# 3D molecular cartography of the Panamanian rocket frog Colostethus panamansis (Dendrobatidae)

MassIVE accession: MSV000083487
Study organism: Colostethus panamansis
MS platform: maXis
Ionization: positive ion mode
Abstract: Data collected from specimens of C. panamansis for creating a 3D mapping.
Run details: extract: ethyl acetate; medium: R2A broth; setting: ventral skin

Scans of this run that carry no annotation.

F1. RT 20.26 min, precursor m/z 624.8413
{622.0291, 1000}
{623.0359, 171}
{226.9506, 161}
{540.0038, 149}
{216.9218, 119}
{158.9664, 63}
{477.9880, 51}
{475.9986, 45}
{455.9838, 41}

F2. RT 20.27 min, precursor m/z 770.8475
{226.9504, 1000}
{362.9259, 180}
{158.9642, 168}
{430.9160, 101}
{227.9535, 42}

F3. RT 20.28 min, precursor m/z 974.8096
{430.9150, 1000}
{226.9506, 935}
{362.9245, 659}
{498.9069, 302}
{294.9362, 224}
{566.8824, 152}
{634.8748, 135}
{158.9644, 131}
{702.8587, 82}
{363.9311, 70}
{216.9237, 67}
{513.2234, 67}
{431.9092, 55}
{499.9047, 54}

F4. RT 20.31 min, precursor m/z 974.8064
{226.9502, 1000}
{430.9113, 727}
{362.9278, 643}
{566.8811, 248}
{498.9005, 173}
{702.8763, 96}
{634.8705, 84}
{294.9412, 70}
{158.9634, 70}
{363.9260, 67}
{431.9178, 55}
{352.8941, 41}

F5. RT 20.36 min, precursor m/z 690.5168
{549.4836, 1000}
{226.9499, 342}
{550.4884, 319}
{216.9204, 271}
{237.2209, 155}
{547.4670, 120}
{551.4951, 108}
{158.9613, 87}
{352.8966, 71}
{123.1170, 52}
{200.9557, 47}
{109.1016, 43}
{280.2639, 42}
{95.0879, 41}

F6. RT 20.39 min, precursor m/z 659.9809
{521.4591, 1000}
{251.0309, 375}
{226.9494, 248}
{496.4466, 178}
{495.4445, 165}
{95.0856, 156}
{158.9652, 128}
{164.0073, 121}
{137.1374, 115}
{211.2078, 107}
{131.0115, 104}
{232.8890, 92}
{216.9211, 88}
{517.4180, 80}

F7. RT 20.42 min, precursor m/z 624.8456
{622.0284, 1000}
{623.0348, 242}
{540.0057, 113}
{226.9493, 71}
{216.9229, 69}
{477.9903, 57}

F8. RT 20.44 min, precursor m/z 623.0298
{623.0325, 1000}
{540.0066, 819}
{226.9511, 322}
{558.0229, 293}
{477.9853, 288}
{393.9709, 195}
{541.0070, 178}
{475.9990, 159}
{415.9780, 149}
{455.9911, 136}
{158.9623, 122}
{216.9207, 120}
{413.9698, 120}
{125.9900, 84}

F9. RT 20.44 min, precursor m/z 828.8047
{226.9518, 1000}
{216.9207, 405}
{352.8962, 404}
{158.9617, 232}
{354.8870, 228}
{420.8826, 216}
{760.4935, 203}
{430.9193, 184}
{422.8769, 173}
{362.9233, 133}
{762.4913, 121}
{761.4975, 100}
{227.9479, 98}
{490.8783, 91}

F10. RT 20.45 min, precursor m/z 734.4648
{734.4718, 1000}
{226.9523, 315}
{590.5232, 198}
{589.5107, 182}
{732.4585, 160}
{185.9910, 150}
{158.9671, 147}
{413.2043, 135}
{200.9516, 134}
{597.4861, 126}
{299.1905, 118}
{478.2253, 104}
{167.9800, 74}
{140.0720, 68}

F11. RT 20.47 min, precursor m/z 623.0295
{623.0320, 1000}
{540.0096, 752}
{477.9885, 335}
{558.0168, 209}
{393.9725, 198}
{455.9890, 150}
{226.9509, 127}
{475.9940, 118}
{413.9753, 106}
{331.9530, 99}
{541.0046, 77}
{391.9702, 70}
{329.9568, 69}
{216.9205, 61}

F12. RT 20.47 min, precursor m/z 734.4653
{734.4701, 1000}
{590.5199, 248}
{589.5157, 218}
{732.4534, 205}
{591.5297, 198}
{167.9803, 186}
{478.2266, 170}
{185.9919, 119}
{164.0096, 108}
{413.2033, 108}
{301.2091, 96}
{575.5189, 88}
{226.9484, 83}
{414.2090, 82}

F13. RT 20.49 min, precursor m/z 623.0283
{623.0317, 1000}
{540.0052, 674}
{477.9882, 333}
{455.9883, 200}
{558.0145, 189}
{393.9714, 185}
{475.9911, 164}
{415.9733, 115}
{413.9739, 114}
{541.0096, 75}
{289.9399, 65}
{331.9496, 55}
{333.9492, 52}
{457.9859, 52}

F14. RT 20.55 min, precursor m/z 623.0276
{623.0317, 1000}
{540.0046, 787}
{558.0131, 282}
{477.9901, 261}
{393.9699, 216}
{475.9913, 202}
{541.0060, 146}
{413.9785, 140}
{455.9856, 120}
{415.9756, 106}
{289.9430, 82}
{331.9492, 61}
{351.9611, 61}
{457.9867, 56}

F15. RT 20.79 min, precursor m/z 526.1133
{152.0565, 1000}
{213.0157, 241}
{136.0635, 117}
{395.1018, 109}
{431.4214, 105}
{316.8955, 96}
{364.8620, 96}
{290.9639, 94}
{408.9141, 92}
{153.0381, 91}
{247.0686, 85}
{403.0586, 85}
{120.0831, 84}
{314.1019, 84}
